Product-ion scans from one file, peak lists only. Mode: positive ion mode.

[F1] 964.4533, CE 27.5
high: 139.039
mid: 163.039
low: 173.060, 81.034, 285.170, 111.044, 187.075, 91.055, 67.055, 199.075, 301.091, 749.349, 81.070, 151.039

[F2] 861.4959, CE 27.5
high: 861.494
mid: 93.070, 105.070, 81.070
low: 519.294, 67.055, 79.055, 107.086, 91.055, 85.029, 121.101, 119.086, 95.086, 97.029

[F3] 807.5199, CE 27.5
high: 807.523
low: 768.669, 93.070, 105.070, 777.861, 145.101, 67.055, 674.559, 81.070, 107.086, 265.154, 551.278, 91.054, 193.862

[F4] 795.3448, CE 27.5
high: 279.112, 337.118, 297.123, 339.133, 309.123, 371.159, 460.186
mid: 601.263, 265.133, 140.070, 640.247, 763.314, 136.076, 338.123

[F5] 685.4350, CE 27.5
high: 685.438
low: 645.591, 114.875

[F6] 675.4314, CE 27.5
high: 165.091
mid: 137.096
low: 109.102, 205.122, 81.070, 441.336, 459.343, 119.085, 95.086, 67.055, 107.086, 121.101, 423.323, 93.070

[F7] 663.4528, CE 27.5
high: 327.077, 439.202, 57.071, 383.140, 607.390, 551.328, 495.265
mid: 251.046, 663.453
low: 147.117, 91.054, 233.036, 153.070

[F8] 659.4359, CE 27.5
high: 165.091
mid: 137.096
low: 109.101, 425.341, 81.070, 95.086, 205.122, 67.055, 443.350, 119.086

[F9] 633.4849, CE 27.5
high: 633.484
low: 95.086, 119.085, 93.070, 79.055, 81.070, 212.229, 550.813, 241.785, 79.958, 138.997, 63.086

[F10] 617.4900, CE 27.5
high: 617.489
low: 81.070, 75.035, 75.489, 76.244

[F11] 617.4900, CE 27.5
high: 617.489
low: 105.070, 90.888, 95.086, 494.984, 524.459, 198.989, 223.991

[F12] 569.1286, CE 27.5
high: 121.028
mid: 249.075
low: 104.107, 184.073, 111.044, 86.097, 125.000

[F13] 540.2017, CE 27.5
high: 107.049
low: 269.081, 255.101

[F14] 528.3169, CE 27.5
high: 105.070, 122.096

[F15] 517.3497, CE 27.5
high: 517.349
low: 95.086, 81.070, 119.086, 93.070, 105.070, 67.055, 107.085

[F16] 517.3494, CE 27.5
high: 517.349
low: 95.086, 81.070, 105.070, 479.861, 53.929, 67.055, 161.993, 183.233, 50.962

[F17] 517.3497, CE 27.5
high: 517.349
low: 67.055, 81.070, 447.081, 284.833, 452.819, 109.102

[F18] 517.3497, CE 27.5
high: 517.349
low: 499.336, 198.093, 79.965

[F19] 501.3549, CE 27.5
high: 501.355
low: 458.339, 92.086, 81.071, 95.086, 371.114, 107.985, 201.817, 50.991

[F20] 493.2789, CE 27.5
high: 81.034, 93.070, 81.070, 67.055, 493.276, 79.055, 91.055, 105.070, 95.049, 107.086, 119.085, 475.266, 55.055, 95.086

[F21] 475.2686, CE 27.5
high: 475.265, 79.055, 457.257, 81.070, 67.055, 383.221, 55.055, 91.055, 93.070, 161.060, 105.070, 107.049, 95.050
mid: 95.086

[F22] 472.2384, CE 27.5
high: 86.097, 132.102

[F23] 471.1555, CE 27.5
high: 295.087, 277.076, 119.019, 161.029
mid: 175.045, 157.034, 203.040, 185.029
low: 137.029, 133.034, 143.019, 145.035, 337.099, 101.008

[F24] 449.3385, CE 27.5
high: 449.338
low: 81.070, 93.070, 105.070, 67.055, 95.086, 135.117, 348.684, 439.170, 109.101

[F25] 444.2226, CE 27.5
high: 121.065, 138.091
low: 93.070, 122.071, 103.054, 123.080

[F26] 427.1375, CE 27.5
high: 427.132, 223.064
mid: 367.106, 283.085, 241.074, 265.074, 211.064, 98.976, 56.966
low: 193.053, 237.028, 247.064, 205.054, 225.043

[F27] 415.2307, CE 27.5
high: 415.229
mid: 235.169, 177.127
low: 97.065, 85.029, 153.018, 217.158, 119.086, 93.070, 69.034, 105.070, 253.179, 371.077, 133.101

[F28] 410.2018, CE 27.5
high: 86.097, 132.102
low: 117.055

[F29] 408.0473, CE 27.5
high: 261.030, 219.020
mid: 177.009, 403.041
low: 385.031, 119.019, 243.019, 217.040, 262.031, 137.029

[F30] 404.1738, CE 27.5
high: 253.038, 98.976, 116.986, 404.174, 137.059, 134.996, 235.027
mid: 226.111, 56.966, 244.122
low: 153.007, 344.153, 271.048, 276.054

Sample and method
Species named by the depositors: Cercis glabra
MS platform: Q Exactive
Study: Reference metabolome of Cercis glabra, several tissues, redundant spectra removed
